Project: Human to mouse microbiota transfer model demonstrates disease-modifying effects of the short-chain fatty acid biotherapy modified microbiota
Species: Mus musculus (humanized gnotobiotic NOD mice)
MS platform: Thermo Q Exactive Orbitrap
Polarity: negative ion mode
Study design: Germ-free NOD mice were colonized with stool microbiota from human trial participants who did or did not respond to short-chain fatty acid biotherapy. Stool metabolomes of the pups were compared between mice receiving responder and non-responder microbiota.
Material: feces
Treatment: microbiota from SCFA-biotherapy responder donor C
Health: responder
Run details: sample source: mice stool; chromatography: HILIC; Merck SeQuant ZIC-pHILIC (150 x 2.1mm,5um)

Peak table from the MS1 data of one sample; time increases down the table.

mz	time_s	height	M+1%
179.072	788	4.6e5	-
241.030	788	4.5e5	-
179.082	788	3.0e5	-
279.135	788	2.6e5	-
295.103	789	1.2e6	-
296.087	789	8.3e5	-
228.099	789	4.5e5	-
269.047	789	2.9e5	-
450.125	789	2.8e5	-
180.981	790	1.7e6	-
428.142	790	8.1e5	-
293.045	790	6.3e5	-
403.103	790	4.2e5	-
318.067	790	3.8e5	-
467.139	790	3.1e5	-
355.163	790	3.0e5	-
94.980	791	2.1e6	-
383.571	791	7.9e5	-
164.039	791	6.4e5	-
275.108	791	5.3e5	-
400.146	791	4.2e5	-
433.039	791	3.6e5	-
279.072	791	3.5e5	-
345.106	791	3.1e5	-
314.102	791	3.1e5	-
195.992	791	2.9e5	-
415.172	791	2.9e5	-
253.082	791	2.8e5	-
411.057	792	1.5e6	16
182.997	792	1.0e6	-
234.061	792	5.9e5	-
356.059	792	4.9e5	-
159.066	792	4.8e5	-
475.166	792	2.8e5	-
202.072	792	1.7e6	-
256.059	792	4.2e5	-
359.119	792	4.2e5	-
179.043	792	4.0e5	-
377.109	792	3.1e5	-
180.078	792	2.5e5	-
